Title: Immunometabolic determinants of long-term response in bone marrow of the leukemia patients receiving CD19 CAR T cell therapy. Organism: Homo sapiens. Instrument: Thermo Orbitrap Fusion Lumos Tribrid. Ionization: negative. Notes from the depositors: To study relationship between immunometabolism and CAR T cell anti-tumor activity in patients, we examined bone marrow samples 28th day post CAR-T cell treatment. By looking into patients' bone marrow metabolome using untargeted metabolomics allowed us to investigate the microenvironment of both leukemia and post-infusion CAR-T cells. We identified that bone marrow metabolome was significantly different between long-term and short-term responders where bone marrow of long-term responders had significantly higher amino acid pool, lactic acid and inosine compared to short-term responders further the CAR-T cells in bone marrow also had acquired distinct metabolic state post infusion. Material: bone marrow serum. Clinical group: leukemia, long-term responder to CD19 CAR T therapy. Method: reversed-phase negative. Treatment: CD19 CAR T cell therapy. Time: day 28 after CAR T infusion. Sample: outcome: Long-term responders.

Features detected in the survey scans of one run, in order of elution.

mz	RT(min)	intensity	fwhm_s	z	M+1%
420.842	0.54	4.6e5	39	-	-
329.839	0.54	2.0e5	36	-	-
239.903	0.58	1.2e6	46	-	-
215.868	0.59	7.3e5	39	-	-
197.940	0.59	6.6e5	50	-	-
224.861	0.59	5.8e5	41	-	-
134.895	0.59	4.5e5	32	-	-
217.866	0.59	4.3e5	38	-	-
119.908	0.59	3.2e5	32	-	-
356.831	0.59	3.2e5	39	-	-
125.873	0.59	2.9e5	37	-	-
311.834	0.59	2.0e5	39	-	-
144.924	0.62	9.1e5	43	-	-
207.837	0.62	4.6e5	25	-	-
205.840	0.62	4.6e5	27	-	-
202.913	0.67	2.8e5	42	-	-
114.952	0.74	6.4e5	52	-	-
200.933	0.74	4.9e5	50	-	-
248.919	0.74	4.4e5	45	-	-
199.936	0.74	4.4e5	50	-	-
142.947	0.74	4.0e5	52	-	-
383.852	0.74	3.1e5	41	-	-
154.947	0.74	2.6e5	51	-	-
278.874	0.74	2.2e5	41	1	17
157.863	0.74	2.0e5	33	-	-
170.942	0.75	1.2e6	50	-	-
172.937	0.75	1.1e6	50	-	-
196.941	0.75	7.3e5	50	-	-
188.908	0.75	2.9e5	41	-	-
229.874	0.81	2.4e5	44	-	-
466.834	0.83	3.2e5	5	1	28
304.909	0.83	2.5e5	5	1	21
328.894	0.83	2.1e5	11	-	-
312.917	0.83	7.4e5	5	1	25
230.909	0.83	4.2e5	5	1	24
114.989	0.83	2.3e5	6	1	13
429.845	0.84	2.9e5	5	1	28
389.887	0.84	2.7e5	5	1	34
246.960	0.85	2.3e5	5	1	29
130.984	0.86	1.0e6	6	1	14
288.937	0.86	6.2e5	5	1	15
148.950	0.86	3.6e5	5	1	13
100.934	0.87	1.0e6	36	-	-
343.894	0.87	4.3e5	5	-	-
380.904	0.87	2.7e5	5	-	-
132.923	0.88	9.0e5	33	-	-
151.071	0.88	4.9e5	53	-	-
242.944	0.88	4.0e5	4	-	-
411.881	0.88	3.6e5	2	-	-
408.934	0.88	3.6e5	2	-	-
516.879	0.88	2.5e5	3	-	-
448.892	0.88	2.4e5	2	-	-
303.914	0.88	2.1e5	41	-	-
334.911	0.89	1.4e6	3	-	-
371.901	0.89	1.2e6	4	-	-
402.899	0.89	1.1e6	3	-	-
470.887	0.89	9.5e5	3	-	-
274.885	0.89	3.6e5	2	-	-
310.931	0.89	3.2e5	2	-	-
184.916	0.89	2.7e5	2	-	-
102.957	0.89	1.9e5	2	-	-
439.889	0.90	1.3e6	3	-	-
507.876	0.90	1.2e6	4	-	-
538.875	0.90	9.4e5	2	-	-
643.851	0.90	7.7e5	4	-	-
575.864	0.90	7.0e5	4	-	-
546.835	0.90	6.6e5	3	-	-
514.893	0.90	6.5e5	5	-	-
365.888	0.90	6.3e5	3	-	-
342.873	0.90	6.0e5	4	-	-
711.838	0.90	5.8e5	4	-	-
410.861	0.90	5.8e5	3	-	-
394.891	0.90	5.8e5	4	-	-
779.824	0.90	5.6e5	4	-	-
378.918	0.90	5.4e5	5	-	-
478.848	0.90	5.3e5	3	-	-
446.905	0.90	4.9e5	5	-	-
501.863	0.90	4.6e5	3	-	-
614.823	0.90	4.4e5	5	-	-
396.891	0.90	4.0e5	5	-	-
121.044	0.90	3.0e5	51	-	-
847.811	0.90	2.9e5	3	-	-
569.850	0.90	2.9e5	4	-	-
433.875	0.90	2.8e5	2	-	-
512.877	0.90	2.8e5	5	-	-
716.842	0.90	2.8e5	3	-	-
637.838	0.90	2.8e5	2	-	-
648.853	0.90	2.4e5	3	-	-
530.866	0.90	2.2e5	3	-	-
598.854	0.90	2.1e5	6	-	-
432.927	0.90	2.1e5	2	-	-
462.879	0.90	2.0e5	3	-	-
600.854	0.90	1.9e5	2	-	-
770.866	0.91	1.1e6	5	1	26
718.855	0.91	7.1e5	5	-	-
582.880	0.91	6.7e5	5	-	-
650.868	0.91	6.6e5	6	-	-
906.841	0.91	4.5e5	4	-	-
471.020	0.91	4.2e5	6	-	-
737.836	0.91	3.8e5	4	-	-
